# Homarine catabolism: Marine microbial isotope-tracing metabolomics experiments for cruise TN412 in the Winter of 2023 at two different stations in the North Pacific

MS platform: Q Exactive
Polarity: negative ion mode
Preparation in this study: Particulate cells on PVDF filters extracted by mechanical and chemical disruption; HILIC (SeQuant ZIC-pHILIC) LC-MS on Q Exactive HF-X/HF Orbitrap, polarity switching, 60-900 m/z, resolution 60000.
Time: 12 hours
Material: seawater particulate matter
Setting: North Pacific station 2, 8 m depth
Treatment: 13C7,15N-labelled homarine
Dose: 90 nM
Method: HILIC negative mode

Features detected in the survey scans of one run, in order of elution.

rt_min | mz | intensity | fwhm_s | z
23.97 | 117.020 | 1.6e5 | 6 | -
23.97 | 217.073 | 1.1e5 | 32 | -
23.97 | 94.040 | 9.3e4 | 22 | -
23.97 | 208.072 | 8.2e4 | 6 | -
23.97 | 112.014 | 7.6e4 | 44 | -
23.97 | 144.029 | 7.4e4 | 14 | -
23.97 | 93.019 | 6.9e4 | 40 | -
23.97 | 174.041 | 6.6e4 | 17 | -
23.97 | 80.013 | 6.6e4 | 33 | -
23.97 | 126.066 | 6.4e4 | 19 | -
23.97 | 109.023 | 6.3e4 | 17 | -
23.97 | 220.084 | 5.7e4 | 17 | -
23.97 | 183.052 | 5.7e4 | 7 | -
23.97 | 230.105 | 5.2e4 | 7 | -
23.97 | 176.082 | 5.0e4 | 45 | -
23.97 | 117.030 | 4.9e4 | 19 | -
23.97 | 146.046 | 4.3e4 | 10 | -
23.99 | 147.019 | 5.8e4 | 37 | -
24.02 | 94.963 | 6.1e4 | 17 | -
24.02 | 215.009 | 4.7e4 | 10 | -
24.02 | 75.019 | 4.5e4 | 7 | -
24.02 | 104.034 | 4.5e4 | 11 | -
24.02 | 155.035 | 4.4e4 | 9 | -
24.02 | 179.046 | 4.4e4 | 11 | -
24.02 | 226.073 | 4.1e4 | 11 | -
24.04 | 70.029 | 5.6e4 | 11 | -
24.04 | 215.057 | 5.2e4 | 10 | -
24.04 | 98.966 | 4.4e4 | 7 | -
24.05 | 174.067 | 1.1e5 | 42 | -
24.05 | 117.091 | 5.4e4 | 9 | -
24.05 | 120.971 | 5.0e4 | 7 | -
24.05 | 203.093 | 4.4e4 | 22 | -
24.07 | 214.081 | 1.1e5 | 39 | -
24.07 | 161.035 | 5.9e4 | 24 | -
24.07 | 112.022 | 4.4e4 | 22 | -
24.07 | 156.056 | 4.3e4 | 28 | -
24.07 | 73.040 | 4.2e4 | 8 | -
24.08 | 123.019 | 4.2e5 | 24 | -
24.08 | 61.017 | 1.7e5 | 5 | -
24.08 | 210.059 | 1.4e5 | 50 | -
24.08 | 119.035 | 8.2e4 | 32 | -
24.08 | 106.016 | 6.6e4 | 17 | -
24.08 | 206.068 | 5.6e4 | 92 | -
24.08 | 153.049 | 5.0e4 | 13 | -
24.10 | 117.020 | 1.6e5 | 12 | -
24.10 | 112.051 | 1.0e5 | 49 | -
24.10 | 84.044 | 6.9e4 | 73 | -
24.10 | 230.068 | 6.4e4 | 46 | -
24.10 | 178.025 | 5.2e4 | 27 | -
24.10 | 136.039 | 5.1e4 | 47 | -
24.10 | 198.078 | 4.9e4 | 12 | -
24.10 | 151.025 | 4.7e4 | 18 | -
24.10 | 142.014 | 4.5e4 | 6 | -
24.10 | 255.233 | 4.3e4 | 13 | -
24.11 | 85.028 | 9.4e4 | 56 | -
24.11 | 161.083 | 5.9e4 | 25 | -
24.11 | 103.029 | 4.9e4 | 21 | -
24.11 | 137.940 | 4.0e4 | 15 | -
24.13 | 165.030 | 8.5e4 | 38 | -
24.13 | 99.055 | 8.1e4 | 54 | -
24.13 | 157.061 | 7.4e4 | 13 | -
24.13 | 78.918 | 7.2e4 | 22 | -
24.13 | 96.044 | 7.1e4 | 48 | -
24.13 | 248.079 | 5.5e4 | 17 | -
24.13 | 162.078 | 5.4e4 | 33 | -
24.13 | 186.051 | 4.2e4 | 8 | -
24.14 | 76.990 | 3.6e5 | 5 | -
24.14 | 133.040 | 3.2e5 | 67 | -
24.14 | 162.066 | 2.9e5 | 89 | -
24.14 | 156.041 | 1.5e5 | 35 | -
24.14 | 180.077 | 1.3e5 | 19 | -
24.14 | 154.025 | 9.8e4 | 53 | -
24.14 | 153.041 | 7.6e4 | 32 | -
24.14 | 192.077 | 6.5e4 | 59 | -
24.14 | 208.072 | 5.7e4 | 34 | -
24.14 | 114.030 | 5.4e4 | 29 | -
24.14 | 100.998 | 5.4e4 | 28 | -
24.14 | 118.004 | 5.2e4 | 47 | -
24.14 | 98.043 | 5.1e4 | 19 | -
24.14 | 112.027 | 5.0e4 | 34 | -
24.14 | 164.057 | 4.8e4 | 17 | -
24.14 | 165.066 | 4.6e4 | 47 | -
24.14 | 157.025 | 4.6e4 | 10 | -
24.14 | 151.070 | 4.4e4 | 10 | -
24.14 | 80.024 | 4.3e4 | 29 | -
24.16 | 117.045 | 8.5e4 | 18 | -
24.16 | 174.030 | 6.5e4 | 17 | -
24.16 | 148.014 | 5.0e4 | 33 | -
24.17 | 144.019 | 7.1e4 | 48 | -
24.19 | 61.036 | 6.4e4 | 10 | -
24.19 | 124.003 | 5.6e4 | 31 | -
24.20 | 272.924 | 4.5e4 | 36 | -
24.22 | 61.027 | 6.7e4 | 52 | -
24.22 | 188.954 | 4.9e4 | 26 | -
24.22 | 151.025 | 4.5e4 | 15 | -
24.22 | 234.100 | 4.1e4 | 6 | -
24.23 | 100.984 | 2.0e5 | 12 | -
24.23 | 169.061 | 7.1e4 | 52 | -
24.25 | 76.990 | 4.2e5 | 24 | -
24.25 | 89.023 | 9.4e4 | 76 | -
24.25 | 90.018 | 7.3e4 | 34 | -
24.25 | 164.065 | 5.6e4 | 28 | -
24.25 | 132.029 | 4.9e4 | 16 | -
24.25 | 157.011 | 4.4e4 | 7 | -
24.27 | 83.993 | 6.3e4 | 34 | -
24.27 | 141.049 | 4.1e4 | 9 | -
24.30 | 94.004 | 3.0e5 | 51 | -
24.30 | 138.066 | 2.8e5 | 77 | -
24.30 | 76.003 | 2.6e5 | 37 | -
24.30 | 137.046 | 2.1e5 | 34 | -
24.30 | 102.019 | 2.0e5 | 53 | -
24.30 | 127.014 | 2.0e5 | 36 | -
24.30 | 132.019 | 1.7e5 | 21 | -
24.30 | 123.030 | 1.5e5 | 21 | -
24.30 | 194.057 | 1.3e5 | 39 | -
24.30 | 117.020 | 1.2e5 | 6 | -
24.30 | 142.061 | 9.3e4 | 19 | -
24.30 | 130.014 | 7.4e4 | 30 | -
24.30 | 109.014 | 6.5e4 | 52 | -
24.30 | 256.947 | 5.6e4 | 31 | -
24.30 | 173.977 | 5.4e4 | 12 | -
24.30 | 219.052 | 5.3e4 | 28 | -
24.30 | 152.082 | 4.7e4 | 21 | -
24.30 | 145.040 | 4.5e4 | 24 | -
24.31 | 84.008 | 3.6e5 | 67 | -
24.31 | 120.019 | 3.5e5 | 32 | -
24.31 | 84.019 | 3.2e5 | 56 | -
24.31 | 126.030 | 2.7e5 | 57 | -
24.31 | 151.050 | 2.6e5 | 53 | -
24.31 | 87.008 | 2.4e5 | 69 | -
24.31 | 155.045 | 2.2e5 | 64 | -
24.31 | 112.003 | 2.1e5 | 41 | -
24.31 | 88.003 | 1.4e5 | 35 | -
24.31 | 188.057 | 1.1e5 | 65 | -
24.31 | 83.000 | 7.9e4 | 30 | -
24.31 | 207.052 | 7.9e4 | 45 | -
24.31 | 171.040 | 6.4e4 | 37 | -
24.31 | 151.014 | 5.8e4 | 28 | -
24.31 | 80.000 | 5.7e4 | 14 | -
24.31 | 117.029 | 5.7e4 | 14 | -
24.31 | 104.034 | 4.7e4 | 18 | -
24.31 | 214.933 | 4.6e4 | 21 | -
24.33 | 96.019 | 1.3e5 | 16 | -
24.33 | 133.984 | 1.3e5 | 9 | -
24.33 | 168.077 | 8.2e4 | 38 | -
24.33 | 210.052 | 5.6e4 | 11 | -
24.34 | 148.961 | 2.3e5 | 10 | -
24.34 | 141.066 | 8.6e4 | 32 | -
24.34 | 198.956 | 6.1e4 | 22 | -
24.34 | 171.138 | 5.5e4 | 46 | -
24.36 | 124.039 | 8.7e4 | 51 | -
24.36 | 265.910 | 4.4e4 | 5 | -
24.37 | 233.068 | 6.2e4 | 27 | -
24.37 | 184.036 | 5.1e4 | 27 | -
24.39 | 178.062 | 3.0e5 | 56 | -
24.39 | 192.041 | 8.6e4 | 48 | -
24.39 | 61.027 | 6.7e4 | 21 | -
24.39 | 144.029 | 6.5e4 | 25 | -
24.39 | 158.046 | 6.3e4 | 58 | -
24.39 | 256.911 | 5.8e4 | 9 | -
24.39 | 235.083 | 5.3e4 | 23 | -
24.39 | 122.071 | 5.3e4 | 24 | -
24.39 | 93.019 | 5.2e4 | 8 | -
24.39 | 174.078 | 4.2e4 | 11 | -
24.40 | 101.023 | 2.2e5 | 69 | -
24.40 | 177.041 | 1.4e5 | 52 | -
24.40 | 238.949 | 9.4e4 | 22 | -
24.40 | 280.906 | 5.8e4 | 6 | -
24.42 | 97.003 | 2.9e5 | 46 | -
24.42 | 129.030 | 2.5e5 | 41 | -
24.42 | 117.020 | 1.1e5 | 19 | -
24.42 | 218.068 | 1.0e5 | 19 | -
24.42 | 142.025 | 8.3e4 | 17 | -
24.42 | 103.003 | 7.7e4 | 33 | -
24.42 | 112.022 | 6.9e4 | 23 | -
24.42 | 206.057 | 5.9e4 | 48 | -
24.42 | 198.052 | 5.6e4 | 35 | -
24.42 | 179.046 | 5.5e4 | 7 | -
24.42 | 61.004 | 5.2e4 | 12 | -
24.42 | 128.009 | 4.5e4 | 6 | -
24.43 | 123.030 | 1.1e5 | 12 | -
24.43 | 203.093 | 6.0e4 | 14 | -
24.43 | 183.041 | 5.9e4 | 18 | -
24.43 | 139.062 | 5.4e4 | 13 | -
24.43 | 174.030 | 4.9e4 | 13 | -
24.43 | 246.100 | 4.8e4 | 6 | -
24.43 | 157.025 | 4.8e4 | 4 | -
24.43 | 61.010 | 4.6e4 | 6 | -
24.43 | 163.025 | 4.4e4 | 10 | -
24.45 | 117.091 | 5.0e4 | 25 | -
24.45 | 126.066 | 4.5e4 | 23 | -
24.46 | 300.894 | 6.4e4 | 15 | -
24.46 | 109.023 | 4.7e4 | 28 | -
24.48 | 100.003 | 3.3e5 | 43 | -
24.48 | 292.906 | 8.4e4 | 10 | -
24.48 | 76.969 | 5.4e4 | 17 | -
24.48 | 211.912 | 4.6e4 | 7 | -
24.50 | 137.046 | 1.8e5 | 12 | -
24.50 | 365.884 | 5.2e4 | 5 | -
24.50 | 153.049 | 4.8e4 | 24 | -
24.51 | 96.019 | 1.2e5 | 14 | -
24.51 | 131.045 | 7.1e4 | 12 | -
24.51 | 259.920 | 7.0e4 | 11 | -
24.51 | 197.068 | 4.8e4 | 6 | -
24.53 | 123.019 | 4.1e5 | 7 | -
24.53 | 112.998 | 8.7e4 | 40 | -
24.53 | 128.046 | 6.7e4 | 46 | -
24.53 | 84.021 | 5.0e4 | 52 | -
24.53 | 115.003 | 4.2e4 | 10 | -
24.54 | 61.988 | 4.8e4 | 12 | -
24.56 | 484.838 | 7.1e4 | 8 | -
24.57 | 114.985 | 8.8e4 | 15 | -
24.57 | 88.039 | 7.4e4 | 54 | -
24.57 | 204.089 | 6.1e4 | 38 | -
24.59 | 112.984 | 8.4e4 | 25 | -
24.59 | 172.051 | 7.6e4 | 8 | -
24.59 | 198.078 | 4.3e4 | 5 | -
24.60 | 247.931 | 1.3e5 | 17 | -
24.60 | 166.025 | 9.6e4 | 19 | -
24.60 | 176.057 | 8.2e4 | 11 | -
24.60 | 93.028 | 8.2e4 | 27 | -
24.60 | 99.008 | 7.7e4 | 7 | -
24.60 | 153.041 | 6.4e4 | 8 | -
24.60 | 696.769 | 5.0e4 | 7 | -
24.62 | 132.029 | 7.0e4 | 14 | -
24.62 | 121.003 | 6.9e4 | 10 | -
24.62 | 63.999 | 6.6e4 | 47 | -
24.65 | 222.915 | 4.1e5 | 17 | -
24.65 | 100.039 | 3.2e5 | 58 | -
24.65 | 98.035 | 3.2e5 | 67 | -
24.65 | 85.040 | 2.4e5 | 66 | -
24.65 | 193.073 | 2.2e5 | 56 | -
24.65 | 162.030 | 2.1e5 | 23 | -
24.65 | 128.034 | 1.7e5 | 58 | -
24.65 | 170.056 | 1.6e5 | 16 | -
24.65 | 158.035 | 1.3e5 | 41 | -
24.65 | 137.054 | 1.1e5 | 53 | -
24.65 | 163.050 | 9.8e4 | 28 | -
24.65 | 135.067 | 9.5e4 | 8 | -
24.65 | 96.032 | 9.3e4 | 7 | -
24.65 | 80.916 | 9.2e4 | 40 | -
24.65 | 147.055 | 8.6e4 | 66 | -
24.65 | 81.008 | 7.7e4 | 26 | -
24.67 | 111.055 | 4.2e5 | 84 | -
24.67 | 112.039 | 3.0e5 | 66 | -
24.67 | 205.073 | 1.8e5 | 64 | -
24.67 | 180.041 | 1.7e5 | 41 | -
24.67 | 147.030 | 1.5e5 | 59 | -
24.67 | 165.041 | 1.5e5 | 61 | -
24.67 | 136.014 | 1.2e5 | 49 | -
24.67 | 123.030 | 1.2e5 | 14 | -
24.67 | 209.068 | 1.2e5 | 11 | -
24.67 | 206.937 | 1.1e5 | 8 | -
24.67 | 80.013 | 1.0e5 | 21 | -
24.67 | 93.045 | 9.3e4 | 25 | -
24.67 | 153.066 | 8.0e4 | 8 | -
24.67 | 125.071 | 7.1e4 | 24 | -
24.68 | 378.874 | 2.5e5 | 19 | -
24.68 | 221.068 | 1.0e5 | 46 | -
24.70 | 397.860 | 3.2e5 | 16 | -
24.70 | 394.851 | 2.2e5 | 18 | -
24.71 | 286.923 | 4.2e5 | 13 | -
24.71 | 92.032 | 1.4e5 | 23 | -
24.71 | 190.062 | 1.1e5 | 30 | -
24.71 | 219.088 | 9.1e4 | 13 | -
24.73 | 463.849 | 2.6e5 | 5 | -
24.73 | 73.028 | 2.0e5 | 27 | -
24.73 | 177.077 | 1.8e5 | 13 | -
24.73 | 129.091 | 1.4e5 | 20 | -
24.73 | 354.892 | 1.3e5 | 6 | -
24.74 | 304.902 | 2.4e5 | 11 | -
24.74 | 674.778 | 2.2e5 | 5 | -
24.74 | 201.078 | 1.6e5 | 9 | -
24.74 | 251.421 | 1.3e5 | 7 | -
24.74 | 500.815 | 1.3e5 | 8 | -
24.76 | 450.842 | 4.0e5 | 12 | -
24.76 | 516.832 | 2.4e5 | 8 | -
24.76 | 402.884 | 2.4e5 | 11 | -
24.76 | 503.824 | 2.2e5 | 13 | -
24.76 | 304.403 | 2.0e5 | 7 | -
24.76 | 390.870 | 1.7e5 | 8 | -
24.76 | 402.372 | 1.3e5 | 5 | -
24.77 | 364.874 | 4.3e5 | 17 | -
24.77 | 780.744 | 3.1e5 | 4 | -
24.77 | 463.350 | 2.3e5 | 17 | -
24.77 | 357.884 | 2.2e5 | 12 | -
24.77 | 226.054 | 2.0e5 | 17 | -
24.77 | 239.929 | 1.3e5 | 11 | -
24.79 | 82.040 | 3.8e5 | 20 | -
24.79 | 248.927 | 2.2e5 | 19 | -
24.79 | 112.003 | 2.2e5 | 19 | -
24.79 | 314.918 | 2.2e5 | 15 | -
24.79 | 569.314 | 2.2e5 | 12 | -
24.79 | 71.013 | 2.0e5 | 46 | -
24.81 | 157.015 | 3.7e5 | 209 | -
24.81 | 337.888 | 2.3e5 | 18 | -
24.81 | 523.820 | 1.9e5 | 7 | -
24.81 | 61.115 | 1.9e5 | 16 | -
24.81 | 61.027 | 1.1e5 | 8 | -
24.82 | 182.056 | 2.0e5 | 64 | -
24.83 | 179.057 | 3.0e5 | 60 | -
24.83 | 143.107 | 2.3e5 | 28 | -
24.83 | 157.122 | 2.1e5 | 5 | -
24.83 | 376.881 | 2.0e5 | 11 | -
24.83 | 124.971 | 1.8e5 | 16 | -
24.83 | 204.970 | 1.6e5 | 5 | -
24.85 | 621.794 | 3.6e5 | 10 | -
24.85 | 154.061 | 2.8e5 | 15 | -
24.85 | 349.883 | 2.5e5 | 11 | -
24.85 | 443.354 | 2.5e5 | 13 | 2
24.85 | 115.014 | 2.4e5 | 11 | -
24.85 | 91.021 | 2.2e5 | 70 | -
24.85 | 121.028 | 2.1e5 | 27 | -
24.85 | 549.319 | 2.1e5 | 5 | -
24.85 | 101.060 | 1.9e5 | 27 | -
24.85 | 754.754 | 1.8e5 | 7 | -
24.87 | 515.851 | 2.6e5 | 10 | -
24.87 | 177.041 | 2.1e5 | 8 | -
24.87 | 104.024 | 2.1e5 | 11 | -
24.87 | 127.014 | 1.9e5 | 8 | -
24.87 | 143.045 | 1.6e5 | 52 | -
24.88 | 496.338 | 3.5e5 | 9 | 2
24.88 | 93.033 | 3.1e5 | 89 | -
24.88 | 137.046 | 2.4e5 | 22 | -
24.88 | 139.014 | 2.1e5 | 16 | -
24.88 | 343.896 | 2.0e5 | 14 | -
24.88 | 304.403 | 1.9e5 | 4 | -
24.88 | 485.855 | 1.8e5 | 10 | -
24.88 | 237.932 | 1.7e5 | 11 | -
24.88 | 207.953 | 1.4e5 | 16 | -
24.90 | 792.742 | 2.9e5 | 9 | -
24.90 | 168.972 | 2.2e5 | 13 | -
24.90 | 789.781 | 1.8e5 | 7 | -
24.91 | 61.001 | 4.2e5 | 7 | -
24.91 | 800.771 | 3.9e5 | 5 | -
24.91 | 569.814 | 2.2e5 | 6 | -
24.91 | 189.077 | 2.2e5 | 8 | -
24.91 | 151.062 | 1.7e5 | 5 | -
24.91 | 112.985 | 1.5e5 | 13 | -
24.93 | 213.073 | 2.5e5 | 5 | -
24.94 | 115.075 | 3.6e5 | 92 | -
24.94 | 271.938 | 3.2e5 | 7 | -
24.94 | 123.940 | 1.5e5 | 5 | -
